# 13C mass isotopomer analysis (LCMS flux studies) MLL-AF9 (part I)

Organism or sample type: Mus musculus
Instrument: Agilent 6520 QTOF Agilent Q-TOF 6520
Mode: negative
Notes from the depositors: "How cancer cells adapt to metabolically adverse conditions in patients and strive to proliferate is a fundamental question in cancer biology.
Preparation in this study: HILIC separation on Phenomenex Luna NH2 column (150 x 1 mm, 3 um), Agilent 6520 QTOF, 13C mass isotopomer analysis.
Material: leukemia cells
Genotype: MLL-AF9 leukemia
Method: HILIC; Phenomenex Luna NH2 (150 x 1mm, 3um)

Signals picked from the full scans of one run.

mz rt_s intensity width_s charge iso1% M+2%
705.993 7 2.5e3 6 - - -
443.238 9 2.8e3 7 - - -
259.919 12 1.8e3 8 - - -
347.085 12 1.7e3 8 - - -
312.909 16 2.1e3 18 - - -
261.055 20 3.0e3 13 - - -
466.142 20 2.1e3 10 - - -
331.097 20 1.6e3 6 - - -
466.154 24 2.0e3 8 - - -
176.042 24 1.4e3 11 - - -
330.972 27 1.4e3 8 - - -
443.236 28 2.7e3 15 - - -
604.499 29 1.3e3 16 - - -
328.031 30 1.2e3 16 - - -
314.902 30 1.2e3 31 - - -
705.993 32 2.1e3 6 - - -
896.015 32 2.1e3 8 - - -
701.529 32 1.4e3 14 - - -
603.468 35 2.4e3 7 - - -
389.121 37 1.3e3 35 - - -
326.034 38 2.6e3 85 - - -
290.060 38 1.2e3 12 - - -
261.055 41 3.0e3 76 - - -
466.152 41 2.1e3 11 - - -
516.278 42 1.2e3 85 - - -
423.091 45 1.6e3 66 1 40 38
330.083 46 1.4e3 9 - - -
467.154 46 1.3e3 15 - - -
276.047 46 1.2e3 14 - - -
705.996 48 3.0e3 6 - - -
896.018 48 2.7e3 7 - - -
314.904 51 1.3e3 24 - - -
443.235 52 3.1e3 26 - - -
407.155 53 1.5e3 44 - - -
133.052 54 1.4e3 62 - - -
389.116 54 1.3e3 8 - - -
445.229 55 1.5e3 38 - - -
393.280 55 1.2e3 78 - - -
211.077 57 1.4e3 44 - - -
575.113 57 1.3e3 11 - - -
750.550 58 1.2e3 9 - - -
217.032 61 2.2e3 14 - - -
331.100 61 2.0e3 85 - - -
153.991 61 1.2e3 21 - - -
365.030 61 1.2e3 72 - - -
232.923 62 1.3e3 73 - - -
176.043 63 1.5e3 40 - - -
773.151 65 1.5e3 7 - - -
389.119 66 1.2e3 11 - - -
312.907 67 2.8e3 62 - - -
248.043 69 2.2e3 43 - - -
138.018 69 1.2e3 63 - - -
331.918 70 1.5e3 75 - - -
276.049 70 1.4e3 32 - - -
260.918 71 1.9e3 65 - - -
217.035 72 2.3e3 28 - - -
680.544 72 1.3e3 8 - - -
241.216 72 1.2e3 23 - - -
423.096 73 1.6e3 11 - - -
401.045 74 1.9e3 42 - - -
330.081 77 1.8e3 24 - - -
400.049 78 1.4e3 26 - - -
293.174 79 1.4e3 27 - - -
193.053 79 1.4e3 69 - - -
829.285 80 2.4e3 19 - - -
407.152 80 1.6e3 18 - - -
316.065 80 1.5e3 15 - - -
793.615 80 1.5e3 73 - - -
639.205 80 1.4e3 16 - - -
359.112 80 1.3e3 6 - - -
697.175 81 2.4e3 44 - - -
443.237 82 2.7e3 20 - - -
199.169 82 1.6e3 45 - - -
314.905 82 1.3e3 31 - - -
831.284 83 2.1e3 79 1 44 -
775.152 83 1.2e3 30 - - -
235.181 84 2.6e3 9 - - -
466.145 84 2.2e3 9 - - -
631.483 84 1.4e3 54 - - -
751.550 84 1.3e3 87 - - -
872.653 84 1.2e3 11 - - -
370.243 85 1.3e3 11 - - -
467.146 85 1.3e3 26 - - -
830.627 85 1.2e3 20 - - -
651.515 86 3.0e3 45 - - -
654.497 86 1.8e3 13 - - -
724.487 86 1.5e3 24 - - -
680.549 87 1.5e3 22 - - -
359.117 87 1.3e3 11 - - -
621.317 88 1.5e3 5 - - -
401.045 88 1.5e3 9 - - -
631.480 88 1.3e3 11 1 40 -
655.494 89 1.7e3 27 - - -
401.039 89 1.7e3 13 - - -
653.492 90 3.9e3 16 - - -
271.101 90 3.2e3 7 - - -
845.644 90 1.8e3 82 - - -
580.084 90 1.5e3 15 - - -
652.516 90 1.5e3 76 - - -
525.131 91 1.2e3 8 - - -
997.013 92 4.7e3 4 - - -
431.300 92 2.9e3 4 - - -
205.159 92 2.8e3 4 - - -
727.993 92 2.2e3 4 - - -
444.237 92 1.4e3 6 - - -
982.994 92 1.3e3 11 - - -
389.121 95 4.0e3 9 - - -
330.080 95 3.5e3 10 - - -
290.065 95 1.8e3 10 - - -
291.098 95 1.6e3 11 - - -
176.045 95 1.5e3 36 - - -
177.028 95 1.5e3 6 - - -
360.139 95 1.4e3 13 - - -
263.049 95 1.4e3 8 - - -
353.135 95 1.2e3 13 - - -
288.066 96 4.3e3 10 - - -
248.042 96 4.0e3 9 - - -
390.128 96 3.6e3 8 - - -
160.840 96 3.5e3 12 - - -
316.062 96 2.8e3 9 - - -
431.172 96 2.6e3 9 - - -
317.093 96 2.6e3 10 - - -
333.108 96 2.2e3 12 - - -
327.068 96 2.0e3 7 - - -
391.121 96 1.9e3 9 - - -
416.143 96 1.5e3 6 - - -
531.278 96 1.5e3 7 - - -
432.169 96 1.4e3 11 - - -
661.371 96 1.3e3 6 - - -
343.096 96 1.3e3 5 - - -
339.032 96 1.2e3 7 - - -
640.278 97 4.9e3 13 - - -
195.810 97 3.6e3 12 - - -
304.063 97 2.6e3 12 - - -
333.105 97 2.4e3 8 - - -
312.906 97 2.3e3 6 - - -
424.101 97 1.9e3 6 - - -
303.077 97 1.8e3 10 - - -
517.261 97 1.7e3 6 - - -
359.107 97 1.6e3 5 - - -
527.275 97 1.4e3 20 - - -
458.217 97 1.3e3 16 - - -
460.222 97 1.2e3 15 - - -
162.838 98 3.7e3 12 - - -
197.806 98 3.5e3 17 - - -
306.072 98 2.9e3 9 - - -
529.281 98 2.3e3 9 - - -
304.065 98 2.3e3 9 - - -
450.104 98 2.1e3 7 - - -
332.096 98 2.1e3 6 - - -
372.133 98 2.0e3 11 - - -
199.805 98 1.8e3 10 - - -
459.204 98 1.2e3 15 - - -
208.933 99 4.6e3 10 - - -
580.258 99 3.9e3 13 1 36 -
670.223 99 3.6e3 10 - - -
195.031 99 3.3e3 8 - - -
154.946 99 3.1e3 21 - - -
210.931 99 2.2e3 8 - - -
503.269 99 2.1e3 10 - - -
232.924 99 2.1e3 9 - - -
486.246 99 2.0e3 13 - - -
199.803 99 1.9e3 14 - - -
489.265 99 1.8e3 6 - - -
545.279 99 1.7e3 7 - - -
136.933 99 1.5e3 11 - - -
543.277 99 1.4e3 10 - - -
147.012 99 1.2e3 7 - - -
136.890 100 3.6e3 9 - - -
487.278 100 2.8e3 23 - - -
470.252 100 2.8e3 10 - - -
415.177 100 2.0e3 12 - - -
261.129 100 1.9e3 15 - - -
469.220 101 1.9e3 4 - - -
641.284 101 1.5e3 13 - - -
637.234 101 1.4e3 8 - - -
496.256 102 2.6e3 18 - - -
501.257 102 2.2e3 12 - - -
684.240 104 2.6e3 5 - - -
695.561 104 2.5e3 17 - - -
721.147 104 1.4e3 20 - - -
538.255 105 3.6e3 9 - - -
722.599 105 1.8e3 19 - - -
719.151 105 1.8e3 18 - - -
199.133 105 1.7e3 5 - - -
686.241 105 1.6e3 9 - - -
511.250 105 1.3e3 9 - - -
458.225 105 1.3e3 16 - - -
471.253 106 4.0e3 16 - - -
470.285 107 2.8e3 9 - - -
472.250 107 2.6e3 20 - - -
501.264 107 2.0e3 5 - - -
451.317 108 3.1e3 21 - - -
431.169 108 2.0e3 10 - - -
556.319 108 1.9e3 17 - - -
572.311 108 1.4e3 5 - - -
416.307 109 5.0e3 21 - - -
439.283 109 4.8e3 10 1 34 -
515.302 109 2.7e3 10 - - -
621.320 109 2.5e3 18 1 47 -
513.298 109 2.1e3 15 - - -
461.114 109 1.9e3 13 - - -
529.287 109 1.8e3 17 - - -
751.458 109 1.7e3 11 - - -
516.304 109 1.5e3 11 - - -
581.350 109 1.4e3 15 - - -
464.326 109 1.4e3 6 - - -
345.182 109 1.4e3 14 - - -
577.337 109 1.3e3 9 - - -
439.286 110 5.0e3 33 1 32 40
519.109 110 3.2e3 18 - - -
453.316 110 2.4e3 8 - - -
431.177 110 2.1e3 19 - - -
477.349 110 1.7e3 6 - - -
503.262 110 1.5e3 9 - - -
552.327 110 1.4e3 10 - - -
558.328 110 1.3e3 14 - - -
607.288 111 3.4e3 21 1 41 52
379.257 111 3.1e3 13 1 31 60
221.153 111 2.1e3 28 - - -
369.243 111 2.1e3 34 - - -
242.176 111 2.1e3 14 - - -
489.330 111 2.0e3 8 - - -
771.502 111 1.9e3 21 - - -
579.350 111 1.9e3 13 - - -
533.128 111 1.7e3 17 - - -
820.592 111 1.5e3 7 - - -
487.364 111 1.5e3 12 1 43 -
528.286 111 1.4e3 12 - - -
557.313 111 1.3e3 13 - - -
343.169 112 3.5e3 16 1 32 27
387.274 112 3.4e3 16 - - -
459.328 112 3.4e3 15 - - -
281.247 112 2.6e3 22 1 31 -
466.165 112 2.6e3 17 - - -
361.256 112 2.4e3 16 - - -
269.246 112 2.0e3 15 - - -
647.126 112 1.9e3 18 - - -
412.338 112 1.9e3 25 - - -
299.257 112 1.9e3 14 - - -
242.174 112 1.8e3 22 - - -
513.291 112 1.8e3 9 - - -
385.255 112 1.8e3 13 - - -
277.059 112 1.7e3 18 - - -
478.335 112 1.6e3 9 - - -
711.311 112 1.5e3 12 - - -
412.264 112 1.4e3 22 - - -
199.165 112 1.4e3 18 - - -
225.018 112 1.4e3 9 - - -
623.320 112 1.2e3 14 - - -
265.109 112 1.2e3 9 - - -
533.294 112 1.2e3 12 - - -
585.343 113 3.3e3 15 1 55 -
551.335 113 2.3e3 13 - - -
571.313 113 1.8e3 15 - - -
521.108 113 1.7e3 12 1 38 -
558.319 113 1.3e3 7 - - -
444.135 113 1.3e3 18 - - -
687.574 114 5.1e3 15 1 51 -
375.277 114 5.1e3 21 - - -
530.299 114 4.5e3 18 1 46 43
743.477 114 2.6e3 16 - - -
406.301 114 2.5e3 17 - - -
414.276 114 2.5e3 12 - - -
371.277 114 2.3e3 14 - - -
219.174 114 1.9e3 16 - - -
645.127 114 1.7e3 11 - - -
520.112 114 1.5e3 14 - - -
528.292 114 1.4e3 7 - - -
572.320 114 1.4e3 10 - - -
279.124 114 1.3e3 8 - - -
299.034 114 1.2e3 13 - - -
297.243 115 3.8e3 14 1 25 -
374.245 115 2.9e3 15 - - -
149.009 115 2.5e3 25 - - -
240.060 115 2.1e3 14 - - -
438.292 115 2.1e3 20 - - -
314.079 115 2.0e3 32 - - -
315.088 115 1.8e3 9 - - -
297.047 115 1.7e3 25 - - -
256.059 115 1.6e3 19 - - -
376.275 115 1.5e3 25 - - -
333.225 115 1.5e3 16 - - -
385.168 115 1.5e3 19 - - -
609.296 115 1.4e3 6 - - -
392.289 116 4.4e3 22 - - -
199.132 116 2.0e3 34 - - -
91.022 116 1.3e3 26 - - -
463.322 117 3.6e3 24 1 36 -
554.338 117 3.4e3 17 - - -
388.289 117 1.7e3 22 - - -
460.329 117 1.5e3 14 - - -
425.147 117 1.4e3 11 - - -
324.228 117 1.2e3 15 - - -
336.325 118 3.0e3 16 1 27 -
428.340 118 2.1e3 6 - - -
279.231 118 1.6e3 21 - - -
495.296 118 1.3e3 9 - - -
401.321 119 2.8e3 25 - - -
768.556 119 1.9e3 20 - - -
651.517 120 4.9e3 6 1 48 -
726.544 120 4.6e3 20 1 68 -
871.690 120 4.3e3 9 - - -
729.421 120 4.2e3 10 1 42 28
794.572 120 3.7e3 19 1 53 47
765.397 120 3.6e3 12 1 57 56
872.669 120 3.3e3 9 1 53 -
728.557 120 2.8e3 23 - - -
475.357 120 2.3e3 22 1 45 -
778.576 120 1.9e3 20 1 67 -
714.545 120 1.2e3 9 - - -
848.630 121 5.5e3 13 1 68 36
311.293 121 5.4e3 12 1 20 -
752.560 121 4.2e3 24 - - -
461.356 121 4.1e3 13 1 42 -
539.320 121 3.6e3 6 1 44 -
793.307 121 3.5e3 14 1 66 41
820.597 121 2.0e3 8 - - -
553.338 121 1.7e3 5 - - -
723.473 121 1.7e3 18 2 79 -
170.027 121 1.3e3 21 - - -
132.994 121 1.3e3 21 - - -
795.167 121 1.3e3 24 - - -
477.359 122 4.4e3 14 - - -
551.342 122 4.1e3 9 - - -
587.322 122 3.6e3 23 - - -
533.395 122 2.7e3 11 - - -
479.352 122 2.2e3 28 - - -
429.323 122 2.0e3 17 - - -
830.621 122 1.5e3 14 - - -
851.645 122 1.3e3 9 - - -
659.376 122 1.3e3 24 - - -
711.450 123 5.5e3 10 1 49 -
700.585 123 2.6e3 10 - - -
683.506 123 2.1e3 11 - - -
844.643 123 2.1e3 14 - - -
489.344 123 1.9e3 10 - - -
757.568 123 1.6e3 9 - - -
713.562 123 1.3e3 5 - - -
777.592 123 1.3e3 12 - - -
780.570 123 1.3e3 10 - - -
895.683 124 5.0e3 12 1 66 28
289.086 124 3.6e3 11 - - -
699.583 124 2.1e3 15 - - -
479.361 124 1.9e3 9 - - -
515.422 124 1.7e3 20 - - -
241.064 124 1.6e3 14 - - -
623.409 124 1.6e3 20 - - -
689.536 124 1.6e3 11 - - -
454.324 124 1.4e3 8 - - -
487.390 124 1.3e3 9 - - -
646.516 124 1.3e3 9 - - -
590.478 124 1.2e3 5 - - -
175.113 124 1.2e3 11 - - -
659.522 125 4.7e3 9 - - -
410.276 125 2.5e3 14 - - -
392.276 125 1.6e3 9 - - -
644.552 125 1.4e3 17 - - -
379.263 126 4.6e3 13 - - -
863.666 126 3.3e3 14 1 73 -
240.057 126 2.2e3 14 - - -
645.502 126 2.0e3 14 - - -
1015.224 126 2.0e3 8 1 89 105
483.355 126 1.9e3 14 - - -
775.618 126 1.7e3 9 - - -
689.523 126 1.6e3 11 - - -
215.031 126 1.6e3 11 - - -
877.678 126 1.5e3 17 1 80 -
315.078 126 1.3e3 7 - - -
862.675 126 1.3e3 8 - - -
552.346 126 1.2e3 9 - - -
379.269 127 4.7e3 10 1 23 -
136.891 127 4.3e3 21 - - -
698.583 127 3.8e3 13 - - -
411.263 127 3.7e3 14 - - -
457.227 127 2.3e3 17 1 42 -
638.485 127 2.0e3 8 - - -
135.894 127 1.6e3 13 - - -
431.172 127 1.4e3 12 - - -
649.457 128 5.5e3 15 1 55 38
599.367 128 5.0e3 21 1 42 44
685.529 128 2.5e3 7 - - -
615.475 128 2.5e3 11 - - -
377.297 128 2.4e3 16 - - -
727.561 128 1.9e3 15 - - -
501.408 128 1.8e3 19 - - -
373.303 128 1.4e3 9 - - -
757.548 128 1.3e3 19 - - -
696.568 128 1.3e3 33 - - -
872.684 128 1.3e3 11 - - -
495.339 128 1.2e3 8 - - -
661.499 129 5.3e3 10 1 51 62
381.259 129 2.8e3 14 - - -
935.729 129 1.2e3 11 - - -
235.177 129 1.2e3 8 - - -
682.541 130 3.4e3 10 - - -
372.302 130 3.4e3 16 - - -
515.428 130 1.8e3 13 - - -
902.671 130 1.8e3 16 1 53 -
907.706 130 1.5e3 18 1 69 107
